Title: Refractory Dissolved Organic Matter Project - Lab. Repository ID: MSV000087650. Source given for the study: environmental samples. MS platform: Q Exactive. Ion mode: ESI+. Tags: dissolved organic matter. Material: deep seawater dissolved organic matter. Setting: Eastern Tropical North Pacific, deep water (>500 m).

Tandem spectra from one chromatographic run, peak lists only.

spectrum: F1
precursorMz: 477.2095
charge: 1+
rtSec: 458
MZ: [53.0191, 53.0231, 311.1273, 311.1633, 321.1478, 325.1428, 339.1582, 341.1742, 353.1368, 353.1750, 357.1699, 367.1522, 371.1866, 381.1687, 385.1630, 399.1786, 403.1762, 417.1938, 433.2189, 445.1439, 445.1870, 459.1945]
intensity: [77, 100, 40, 42, 41, 57, 61, 39, 40, 52, 44, 65, 43, 42, 72, 63, 45, 60, 37, 36, 91, 78]

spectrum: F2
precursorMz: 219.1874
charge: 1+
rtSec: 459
MZ: [159.0802, 159.1158, 219.1863]
intensity: [1, 1, 100]

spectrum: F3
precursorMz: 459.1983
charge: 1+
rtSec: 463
MZ: [51.0181, 51.0220, 293.1531, 321.1477, 321.1849, 325.1440, 335.1643, 339.1596, 349.1451, 353.1758, 367.1545, 381.1661, 381.2028, 399.1436, 399.1788, 399.2223, 413.1935, 415.2101, 427.1728, 441.1826, 441.2292, 459.2024]
intensity: [3, 6, 3, 3, 2, 3, 2, 3, 3, 3, 3, 4, 3, 2, 4, 3, 3, 4, 6, 3, 2, 100]

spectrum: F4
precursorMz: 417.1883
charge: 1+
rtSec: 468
MZ: [279.1375, 283.1332, 297.1495, 311.1642, 321.1484, 325.1444, 325.1805, 329.1753, 339.1597, 339.1962, 343.1545, 357.1349, 357.1706, 357.2068, 367.1547, 371.1857, 371.2180, 373.1993, 385.1625, 399.1777, 399.2174, 417.1897]
intensity: [3, 4, 7, 6, 3, 6, 4, 3, 7, 4, 5, 4, 8, 6, 4, 5, 4, 3, 7, 4, 6, 100]

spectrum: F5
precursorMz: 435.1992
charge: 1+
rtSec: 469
MZ: [255.1364, 269.1171, 269.1539, 283.1317, 297.1484, 301.1429, 307.1341, 311.1273, 311.1637, 315.1601, 325.1440, 329.1388, 329.1750, 339.1588, 343.1547, 357.1706, 361.1638, 371.1514, 375.1809, 385.1659, 403.1744, 417.1901]
intensity: [46, 34, 35, 49, 64, 41, 33, 45, 49, 72, 75, 42, 62, 48, 91, 100, 50, 34, 64, 61, 92, 46]

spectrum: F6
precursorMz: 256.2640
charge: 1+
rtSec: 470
MZ: [160.0295, 184.0303, 188.0249, 208.0296, 212.0249, 220.0306, 226.0401, 236.0246, 240.0199, 256.2622]
intensity: [1, 1, 1, 1, 1, 1, 1, 2, 1, 100]

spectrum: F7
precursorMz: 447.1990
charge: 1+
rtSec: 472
MZ: [267.1381, 295.1336, 309.1496, 313.1441, 323.1646, 327.1243, 327.1606, 337.1450, 341.1397, 341.1756, 351.1595, 355.1546, 355.1918, 369.1713, 369.2084, 387.1811, 397.1627, 401.1957, 403.2120, 415.1726, 429.1825, 447.2034]
intensity: [3, 3, 4, 3, 3, 3, 5, 3, 3, 4, 3, 5, 4, 6, 4, 6, 3, 3, 3, 6, 3, 100]

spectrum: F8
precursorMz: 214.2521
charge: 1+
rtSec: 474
MZ: [213.0693, 214.0753, 214.1265, 214.2520]
intensity: [17, 14, 1, 100]

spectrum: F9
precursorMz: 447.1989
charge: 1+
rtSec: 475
MZ: [295.1307, 309.1473, 313.1427, 323.1632, 327.1218, 327.1573, 327.1952, 337.1424, 337.1778, 341.1377, 341.1738, 355.1537, 355.1893, 369.1695, 369.2058, 373.1638, 383.1836, 387.1797, 403.2130, 415.1728, 429.1847, 447.2034]
intensity: [3, 4, 4, 4, 3, 6, 3, 4, 3, 3, 4, 5, 4, 5, 4, 4, 3, 6, 3, 7, 3, 100]

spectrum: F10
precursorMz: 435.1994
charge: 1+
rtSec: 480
MZ: [241.1212, 259.1301, 269.1164, 283.1295, 287.1244, 297.1471, 301.1420, 311.1307, 315.1579, 325.1420, 329.1378, 329.1741, 339.1572, 343.1535, 357.1691, 357.2048, 361.1654, 375.1803, 385.1602, 403.1728, 417.1893, 435.2045]
intensity: [3, 3, 3, 4, 3, 5, 4, 3, 6, 7, 4, 4, 4, 7, 6, 4, 4, 7, 4, 6, 4, 100]

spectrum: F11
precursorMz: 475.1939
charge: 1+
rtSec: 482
MZ: [309.1496, 323.1288, 337.1445, 337.1810, 351.1598, 355.1570, 355.1926, 365.1761, 369.1712, 379.1931, 383.1483, 383.1877, 397.2011, 401.1982, 415.1762, 415.2180, 431.2029, 443.1606, 443.2155, 456.0034, 457.2214, 475.1872]
intensity: [2, 3, 2, 3, 3, 2, 2, 3, 3, 2, 2, 3, 4, 2, 2, 3, 3, 4, 3, 2, 2, 100]

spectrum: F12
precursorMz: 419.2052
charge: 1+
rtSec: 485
MZ: [281.1162, 281.1534, 285.1124, 295.1319, 299.1268, 299.1633, 309.1485, 313.1490, 313.1768, 323.1633, 327.1221, 327.1588, 341.1376, 341.1741, 359.1491, 359.1856, 369.1674, 373.2053, 387.1394, 387.1815, 401.1971, 407.9971]
intensity: [32, 49, 34, 31, 40, 54, 46, 40, 41, 41, 35, 84, 33, 100, 44, 77, 49, 35, 33, 61, 42, 40]

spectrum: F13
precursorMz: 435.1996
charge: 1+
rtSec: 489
MZ: [255.1381, 283.1332, 297.1499, 301.1449, 311.1304, 311.1651, 315.1605, 325.1447, 325.1805, 329.1372, 329.1770, 339.1600, 343.1555, 357.1715, 357.2082, 361.1640, 375.1827, 385.1622, 403.1732, 417.2005, 432.0016, 435.2049]
intensity: [3, 4, 7, 4, 3, 4, 5, 7, 4, 4, 4, 4, 8, 8, 3, 6, 8, 4, 9, 3, 3, 100]

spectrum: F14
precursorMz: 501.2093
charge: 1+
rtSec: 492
MZ: [133.1006, 215.1068, 247.1328, 321.1474, 349.1424, 353.1749, 363.1584, 367.1907, 371.1880, 381.2070, 383.1852, 395.1859, 409.2024, 423.2167, 441.1913, 451.2137, 455.2431, 457.2202, 469.1773, 480.0011, 483.2386, 501.2060]
intensity: [2, 2, 2, 2, 2, 2, 2, 2, 2, 2, 2, 2, 3, 2, 3, 2, 2, 4, 4, 2, 2, 100]

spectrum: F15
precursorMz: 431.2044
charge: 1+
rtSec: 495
MZ: [279.1379, 293.1538, 297.1492, 311.1296, 311.1648, 321.1497, 325.1445, 325.1812, 339.1230, 339.1606, 353.1757, 353.2122, 357.1725, 367.1930, 371.1506, 371.1866, 381.1689, 385.2035, 399.1796, 413.1926, 413.2422, 431.2105]
intensity: [3, 4, 5, 4, 6, 4, 4, 4, 4, 9, 9, 3, 5, 3, 5, 10, 5, 4, 8, 5, 3, 100]

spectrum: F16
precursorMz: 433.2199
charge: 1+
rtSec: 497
MZ: [267.1376, 295.1322, 295.1678, 299.1259, 299.1608, 309.1835, 313.1435, 313.1791, 323.1273, 323.1634, 327.1584, 341.1402, 341.1706, 355.1531, 355.1902, 359.1887, 373.1638, 373.2027, 383.1853, 401.1547, 401.1960, 415.2121]
intensity: [49, 57, 62, 48, 43, 46, 60, 47, 50, 56, 55, 62, 68, 69, 88, 50, 100, 83, 51, 83, 79, 57]

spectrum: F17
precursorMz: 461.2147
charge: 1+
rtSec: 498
MZ: [203.1049, 225.1261, 281.1524, 309.1484, 323.1620, 327.1591, 333.1469, 337.1426, 337.1792, 341.1743, 351.1585, 351.1951, 355.1530, 355.1913, 365.1746, 369.1693, 383.1843, 383.2222, 401.1950, 417.2260, 429.1913, 443.2020]
intensity: [42, 40, 37, 55, 45, 46, 41, 41, 39, 71, 57, 38, 57, 42, 50, 69, 86, 46, 95, 48, 100, 78]

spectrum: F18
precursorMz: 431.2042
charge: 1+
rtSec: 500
MZ: [283.1323, 293.1537, 297.1495, 311.1295, 311.1660, 321.1500, 325.1451, 325.1811, 335.1664, 339.1608, 339.1973, 343.1922, 353.1761, 357.1714, 371.1486, 371.1876, 381.1711, 385.2018, 399.1798, 413.1924, 413.2406, 431.2094]
intensity: [3, 3, 3, 3, 4, 3, 4, 5, 4, 6, 3, 3, 7, 4, 4, 7, 5, 3, 7, 4, 3, 100]

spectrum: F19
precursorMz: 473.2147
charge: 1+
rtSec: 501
MZ: [215.1050, 217.1205, 297.1461, 321.1471, 335.1634, 339.1568, 353.1361, 353.1738, 367.1543, 367.1876, 377.2108, 381.1699, 395.1830, 395.2226, 399.1799, 413.1952, 423.2155, 429.2281, 441.1886, 455.2023, 455.9980, 473.2196]
intensity: [2, 2, 2, 2, 2, 2, 2, 3, 2, 2, 2, 3, 4, 2, 2, 3, 2, 3, 5, 2, 2, 100]

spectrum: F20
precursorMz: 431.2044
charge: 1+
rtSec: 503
MZ: [293.1530, 297.1479, 311.1270, 311.1638, 321.1482, 325.1428, 325.1796, 335.1655, 339.1230, 339.1588, 353.1748, 353.2119, 357.1700, 367.1494, 371.1857, 381.1701, 385.2001, 385.2381, 399.1793, 413.1905, 413.2399, 431.2087]
intensity: [4, 3, 4, 5, 5, 3, 5, 3, 3, 7, 8, 4, 5, 3, 10, 4, 5, 3, 7, 3, 3, 100]

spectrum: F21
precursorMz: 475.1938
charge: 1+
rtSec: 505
MZ: [175.0745, 323.1266, 323.1630, 327.1595, 337.1443, 337.1798, 355.1546, 355.1908, 365.1725, 369.2068, 379.1910, 383.1853, 397.2006, 401.1973, 415.2111, 431.1956, 443.1697, 443.2148, 456.0034, 457.0047, 457.2216, 475.1955]
intensity: [2, 3, 3, 3, 3, 3, 4, 2, 3, 3, 3, 2, 5, 3, 3, 4, 4, 4, 3, 2, 3, 100]

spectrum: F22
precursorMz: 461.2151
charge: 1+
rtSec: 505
MZ: [165.0898, 203.1051, 229.1230, 291.1376, 309.1485, 323.1645, 327.1581, 337.1435, 337.1813, 341.1762, 351.1589, 355.1542, 355.1911, 365.1736, 369.1702, 383.1840, 383.2226, 387.1823, 401.1949, 411.1795, 429.1893, 443.1978]
intensity: [42, 52, 40, 41, 59, 58, 55, 52, 54, 83, 69, 55, 46, 60, 86, 90, 43, 57, 100, 57, 98, 60]

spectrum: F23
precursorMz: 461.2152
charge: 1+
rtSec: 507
MZ: [295.1328, 295.1680, 309.1479, 323.1639, 327.1585, 337.1435, 341.1745, 351.1593, 355.1540, 355.1908, 365.1749, 365.2120, 369.1700, 383.1850, 383.2226, 387.1794, 401.1952, 411.1800, 411.2185, 417.2262, 429.1864, 443.2005]
intensity: [39, 36, 60, 59, 45, 42, 60, 54, 44, 39, 49, 44, 67, 72, 44, 67, 76, 44, 38, 36, 100, 53]

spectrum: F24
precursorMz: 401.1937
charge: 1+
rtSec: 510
MZ: [253.1213, 267.1374, 281.1164, 281.1529, 295.1364, 295.1669, 309.1499, 313.1443, 323.1653, 323.2019, 327.1608, 327.1965, 341.1399, 341.1765, 351.1613, 355.1918, 369.1346, 369.1717, 369.2083, 383.1873, 383.2198, 401.1966]
intensity: [3, 3, 3, 6, 4, 5, 6, 3, 7, 3, 6, 4, 5, 13, 5, 6, 3, 10, 3, 5, 4, 100]

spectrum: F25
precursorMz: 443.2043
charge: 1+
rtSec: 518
MZ: [295.1698, 309.1487, 323.1645, 323.2014, 333.1482, 337.1436, 337.1801, 351.1588, 351.1957, 365.1736, 365.2117, 369.1689, 369.2054, 383.1853, 383.2224, 397.2390, 399.2155, 411.1784, 411.2236, 425.1890, 431.9989, 443.2055]
intensity: [3, 3, 4, 3, 3, 3, 4, 4, 3, 4, 4, 4, 3, 7, 4, 3, 3, 5, 3, 4, 6, 100]

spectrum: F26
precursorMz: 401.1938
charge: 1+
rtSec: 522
MZ: [267.1378, 281.1527, 295.1691, 299.1636, 309.1490, 309.1846, 313.1803, 323.1644, 323.2008, 327.1597, 341.1388, 341.1748, 341.2118, 351.1594, 355.1956, 355.2204, 357.2021, 369.1694, 369.2066, 383.1850, 383.2213, 401.1938]
intensity: [3, 5, 5, 4, 6, 3, 3, 6, 4, 5, 4, 12, 5, 3, 4, 4, 4, 8, 4, 5, 4, 100]

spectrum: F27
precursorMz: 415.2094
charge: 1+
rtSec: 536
MZ: [281.1536, 295.1337, 295.1691, 305.1545, 309.1509, 309.1784, 323.1642, 327.1957, 337.1446, 337.1803, 337.2173, 341.1752, 355.1544, 355.1912, 365.1759, 369.2072, 383.1848, 383.2231, 397.1998, 397.2385, 407.9984, 415.2127]
intensity: [4, 3, 5, 3, 4, 4, 6, 4, 4, 7, 4, 5, 5, 10, 4, 4, 7, 4, 6, 4, 4, 100]

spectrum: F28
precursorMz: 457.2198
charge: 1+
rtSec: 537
MZ: [305.1518, 309.1481, 309.1842, 319.1678, 323.1627, 333.1832, 337.1790, 351.1576, 351.1941, 365.1727, 365.2097, 379.1894, 379.2258, 383.1848, 397.2028, 397.2390, 411.2152, 413.2302, 425.1936, 425.2346, 439.2518, 457.2233]
intensity: [2, 2, 2, 2, 3, 2, 4, 3, 4, 4, 2, 4, 2, 4, 4, 3, 2, 3, 4, 3, 3, 100]

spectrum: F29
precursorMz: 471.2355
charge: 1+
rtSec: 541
MZ: [133.1008, 185.0957, 215.1060, 309.1480, 333.1845, 351.1590, 351.1954, 361.1812, 375.1969, 379.1857, 393.2071, 397.2013, 407.2244, 411.2143, 421.2011, 427.2469, 439.2101, 439.2525, 453.2282, 453.2690, 455.9989, 457.0063]
intensity: [37, 33, 35, 43, 40, 41, 43, 40, 46, 62, 51, 37, 33, 100, 45, 50, 68, 35, 44, 40, 76, 35]

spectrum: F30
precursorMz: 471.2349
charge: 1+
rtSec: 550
MZ: [229.1229, 243.1395, 323.1663, 347.1656, 351.1951, 361.1803, 365.1741, 365.2130, 379.1854, 393.2088, 393.2444, 397.2020, 411.1798, 411.2180, 425.2344, 427.2472, 439.1723, 439.2127, 453.2179, 455.9952, 457.0059, 471.2412]
intensity: [2, 2, 2, 2, 5, 2, 2, 3, 4, 3, 2, 2, 2, 5, 2, 3, 2, 4, 4, 4, 3, 100]

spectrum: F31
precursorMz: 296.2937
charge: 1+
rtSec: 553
MZ: [254.1610, 268.1397, 272.0619, 281.1310, 296.2934]
intensity: [1, 1, 1, 1, 100]

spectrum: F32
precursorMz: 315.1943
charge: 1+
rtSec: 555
MZ: [187.1109, 199.1109, 213.1264, 227.1052, 227.1414, 227.1780, 237.1264, 241.1214, 241.1570, 255.1007, 255.1369, 255.1732, 269.1537, 269.1885, 273.1474, 283.1323, 283.1679, 287.1638, 287.2007, 297.1488, 297.1850, 315.1961]
intensity: [37, 5, 7, 4, 10, 4, 6, 14, 8, 5, 21, 19, 5, 12, 4, 13, 15, 4, 4, 5, 11, 100]

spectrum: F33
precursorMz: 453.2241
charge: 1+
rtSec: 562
MZ: [153.0901, 265.1576, 295.1704, 319.1696, 333.1855, 347.1646, 347.2013, 351.1585, 351.1963, 361.1802, 375.1962, 375.2328, 379.1904, 393.1697, 393.2055, 393.2434, 407.2221, 409.2368, 421.2009, 421.2398, 435.2563, 453.2260]
intensity: [2, 2, 2, 2, 3, 2, 3, 2, 2, 3, 4, 2, 3, 2, 5, 3, 3, 3, 4, 4, 4, 100]

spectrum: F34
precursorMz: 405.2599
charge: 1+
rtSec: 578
MZ: [74.0893, 163.1113, 187.1095, 199.8773, 225.1261, 253.1561, 257.0020, 257.1131, 267.1737, 285.1832, 299.1654, 303.1365, 313.1776, 331.1652, 331.2292, 341.1730, 345.1464, 345.1823, 359.1991, 373.1989, 377.1713, 387.1907]
intensity: [38, 47, 40, 37, 56, 50, 39, 36, 58, 38, 56, 65, 100, 51, 46, 82, 43, 96, 63, 90, 40, 60]

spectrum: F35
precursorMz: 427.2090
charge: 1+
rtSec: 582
MZ: [173.0951, 177.0903, 293.1553, 307.1699, 307.2070, 321.1845, 321.2220, 335.1641, 335.2012, 349.1792, 349.2180, 353.1795, 353.2119, 367.1911, 367.2284, 377.2123, 381.2434, 383.2228, 395.1836, 395.2238, 409.2352, 412.0327]
intensity: [27, 27, 30, 38, 28, 43, 28, 50, 55, 48, 71, 59, 33, 100, 67, 38, 36, 30, 36, 99, 63, 27]

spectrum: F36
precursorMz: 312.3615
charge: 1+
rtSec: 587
MZ: [252.1440, 312.3612]
intensity: [1, 100]

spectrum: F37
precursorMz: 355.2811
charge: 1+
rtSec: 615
MZ: [355.0568, 355.1566, 355.1989, 355.2169, 355.2452, 355.2802]
intensity: [1, 1, 2, 2, 10, 100]

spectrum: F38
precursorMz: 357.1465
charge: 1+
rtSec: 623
MZ: [283.2049, 297.2217, 325.1818, 325.2178, 339.2329, 357.1459]
intensity: [1, 1, 1, 1, 1, 100]

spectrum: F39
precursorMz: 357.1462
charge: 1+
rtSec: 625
MZ: [289.2148, 297.2202, 325.2160, 357.1460]
intensity: [1, 1, 1, 100]

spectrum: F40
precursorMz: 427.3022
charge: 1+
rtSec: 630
MZ: [167.1038, 171.0046, 189.0152, 301.1397, 315.1202, 315.1563, 328.0624, 427.3005]
intensity: [2, 1, 1, 3, 4, 1, 1, 100]

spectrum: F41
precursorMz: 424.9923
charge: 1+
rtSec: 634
MZ: [51.9977, 55.9639, 57.0332, 70.9023, 72.0397, 75.1081, 86.9155, 150.0082, 164.0974, 166.1226, 247.1471, 250.1340, 257.1531, 347.2410, 365.2478, 382.9463, 393.2427, 407.9994, 409.0028, 409.9709, 422.3904, 424.9919]
intensity: [1, 1, 1, 2, 1, 1, 1, 1, 1, 1, 1, 1, 1, 1, 3, 2, 1, 2, 2, 2, 1, 100]

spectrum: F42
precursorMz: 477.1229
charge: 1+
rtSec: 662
MZ: [53.0138, 217.0640, 235.0745, 236.0770, 249.1266, 291.1369, 340.1428, 343.0138, 367.0478, 399.0770, 477.1228]
intensity: [4, 2, 100, 2, 3, 51, 2, 18, 2, 6, 83]

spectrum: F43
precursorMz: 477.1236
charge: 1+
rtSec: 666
MZ: [53.0137, 235.0744, 249.1268, 291.1367, 293.1457, 395.3123, 477.1218]
intensity: [3, 100, 3, 55, 2, 2, 63]

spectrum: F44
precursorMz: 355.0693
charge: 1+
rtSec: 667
MZ: [73.0466, 91.0568, 105.9776, 114.0727, 143.8948, 152.8499, 189.0317, 204.7784, 212.0990, 268.9776, 280.7159, 285.0083, 286.9880, 303.0186, 304.9998, 307.0417, 326.6590]
intensity: [4, 100, 3, 50, 3, 3, 3, 5, 3, 35, 4, 81, 34, 53, 6, 3, 3]

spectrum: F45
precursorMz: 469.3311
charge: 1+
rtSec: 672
MZ: [315.1562, 329.1698, 374.3148, 375.3222, 376.3256, 391.3160, 405.3327, 406.3362, 469.3339]
intensity: [2, 2, 2, 78, 18, 3, 83, 21, 100]

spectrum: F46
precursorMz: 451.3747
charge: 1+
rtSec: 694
MZ: [50.0019, 55.9573, 69.8914, 113.9216, 115.0097, 161.8968, 192.8693, 294.0910, 339.2527, 359.3090, 360.3250, 361.3254, 384.6551, 401.8291, 405.3161, 420.2618, 451.3785]
intensity: [1, 1, 1, 1, 1, 1, 1, 1, 2, 6, 4, 36, 1, 1, 2, 1, 100]

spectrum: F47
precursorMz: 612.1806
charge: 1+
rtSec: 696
MZ: [91.0568, 114.0727, 167.0548, 221.0836, 239.0941, 240.0945, 241.0911, 285.0083, 286.0094, 287.0102, 299.0605, 300.0613, 301.0582, 303.0190, 305.0172, 355.0687, 356.0694, 357.0666, 373.0783, 375.0775, 417.0338, 420.9918]
intensity: [39, 18, 26, 10, 55, 19, 25, 19, 9, 11, 36, 14, 32, 12, 10, 60, 36, 100, 9, 19, 9, 20]

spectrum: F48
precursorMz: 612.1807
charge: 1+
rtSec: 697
MZ: [91.0568, 114.0727, 167.0546, 221.0835, 239.0939, 240.0946, 241.0909, 285.0079, 286.0087, 287.0089, 299.0603, 300.0609, 301.0580, 303.0188, 305.0179, 355.0684, 356.0689, 357.0665, 373.0794, 375.0768, 417.0338, 420.9911]
intensity: [35, 19, 29, 9, 52, 17, 26, 20, 9, 15, 37, 17, 33, 12, 10, 61, 35, 100, 12, 20, 9, 19]

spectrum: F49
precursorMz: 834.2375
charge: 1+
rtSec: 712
MZ: [91.0567, 114.0726, 149.0441, 167.0548, 225.0420, 239.0939, 240.0942, 241.0907, 285.0071, 299.0605, 300.0611, 301.0578, 303.0179, 344.9738, 355.0685, 356.0693, 357.0660, 359.0268, 360.0271, 361.0250, 373.0786, 417.0333]
intensity: [26, 14, 17, 55, 30, 87, 25, 22, 18, 100, 39, 45, 15, 12, 82, 43, 59, 43, 22, 29, 19, 12]

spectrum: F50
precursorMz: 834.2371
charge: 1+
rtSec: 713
MZ: [91.0568, 149.0442, 167.0547, 221.0838, 225.0418, 239.0939, 240.0943, 241.0909, 285.0072, 299.0605, 300.0615, 301.0578, 303.0183, 344.9749, 355.0683, 356.0689, 357.0664, 359.0264, 360.0272, 361.0247, 373.0781, 417.0322]
intensity: [29, 14, 56, 14, 28, 92, 22, 22, 20, 100, 40, 45, 13, 13, 88, 50, 65, 42, 20, 27, 18, 14]

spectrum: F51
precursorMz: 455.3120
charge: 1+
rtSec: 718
MZ: [50.9763, 112.8844, 141.1272, 171.0048, 171.2052, 175.0147, 181.1197, 189.0156, 237.9589, 252.8724, 260.0246, 273.7266, 315.1554, 329.1371, 329.1736, 343.1033, 356.1849, 387.1822, 411.2575, 455.3147]
intensity: [1, 1, 2, 4, 1, 5, 1, 3, 1, 1, 1, 1, 24, 3, 11, 1, 1, 2, 1, 100]

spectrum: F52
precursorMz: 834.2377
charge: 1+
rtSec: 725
MZ: [91.0569, 114.0729, 149.0442, 167.0548, 221.0831, 225.0420, 239.0940, 240.0950, 241.0911, 285.0082, 299.0606, 300.0609, 301.0582, 303.0198, 355.0686, 356.0690, 357.0665, 359.0267, 360.0276, 361.0246, 373.0796, 375.0777]
intensity: [23, 11, 16, 54, 12, 29, 86, 23, 21, 19, 100, 33, 42, 11, 79, 41, 53, 42, 19, 28, 16, 12]

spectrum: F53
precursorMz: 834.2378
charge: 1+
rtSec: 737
MZ: [91.0568, 114.0725, 149.0445, 167.0548, 225.0418, 239.0940, 240.0942, 241.0921, 285.0076, 299.0609, 300.0605, 301.0577, 303.0190, 355.0686, 356.0688, 357.0669, 359.0264, 360.0281, 361.0256, 373.0807, 375.0768, 417.0328]
intensity: [27, 15, 14, 59, 25, 98, 23, 22, 17, 100, 32, 41, 13, 80, 39, 57, 45, 24, 25, 22, 14, 13]

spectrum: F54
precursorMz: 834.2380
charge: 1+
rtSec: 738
MZ: [91.0568, 149.0442, 167.0548, 221.0838, 225.0418, 239.0942, 240.0949, 241.0909, 285.0077, 299.0606, 300.0611, 301.0592, 303.0198, 344.9758, 355.0684, 356.0698, 357.0667, 359.0267, 360.0276, 361.0255, 373.0812, 374.0808]
intensity: [21, 16, 58, 15, 24, 84, 23, 22, 17, 100, 37, 43, 14, 13, 82, 36, 69, 39, 21, 27, 19, 13]

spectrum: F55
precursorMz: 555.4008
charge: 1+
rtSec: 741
MZ: [60.9007, 73.9379, 78.9485, 103.9747, 171.0047, 183.9315, 189.0161, 245.9933, 320.1208, 326.0195, 357.2020, 371.2178, 372.2247, 373.0268, 385.1810, 387.2165, 395.4788, 415.8750, 433.3673, 492.9983, 495.8937, 555.3985]
intensity: [1, 1, 1, 1, 5, 2, 3, 1, 1, 1, 19, 20, 4, 2, 3, 3, 2, 1, 3, 1, 1, 100]

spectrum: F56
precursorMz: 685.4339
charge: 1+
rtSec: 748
MZ: [670.4086, 685.4326]
intensity: [1, 100]

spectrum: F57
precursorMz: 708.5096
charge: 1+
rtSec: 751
MZ: [56.9243, 73.0276, 193.7954, 227.2007, 279.9841, 282.1484, 439.2059, 472.1301, 495.2640, 551.3266, 607.3916]
intensity: [5, 5, 5, 15, 6, 6, 11, 6, 100, 86, 22]

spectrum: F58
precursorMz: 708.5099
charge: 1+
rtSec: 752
MZ: [55.0295, 439.2007, 495.2638, 496.2688, 551.3260, 552.3309, 607.3887]
intensity: [5, 11, 100, 4, 73, 3, 20]

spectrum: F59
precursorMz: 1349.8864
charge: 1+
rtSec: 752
MZ: [64.0122, 119.0299, 124.9176, 159.0538, 311.9758, 333.3761, 354.9342, 362.2035, 507.0692, 519.9574, 655.7405, 655.8400, 685.4335, 686.4360, 687.4391, 719.1478, 727.4659, 1010.1470, 1132.5935]
intensity: [2, 4, 3, 3, 3, 3, 3, 3, 3, 3, 3, 3, 57, 100, 48, 2, 5, 4, 3]

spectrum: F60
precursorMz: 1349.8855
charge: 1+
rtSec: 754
MZ: [75.0109, 150.8938, 307.6676, 311.1056, 327.9624, 343.3869, 441.2009, 496.4025, 503.9462, 665.5869, 679.3361, 681.8688, 685.4317, 686.4352, 687.4386, 819.6119, 916.6228, 1021.0360, 1065.3270, 1136.9979, 1217.5513, 1234.7229]
intensity: [5, 5, 5, 5, 5, 5, 4, 5, 5, 5, 5, 6, 53, 100, 43, 5, 5, 5, 7, 7, 7, 5]
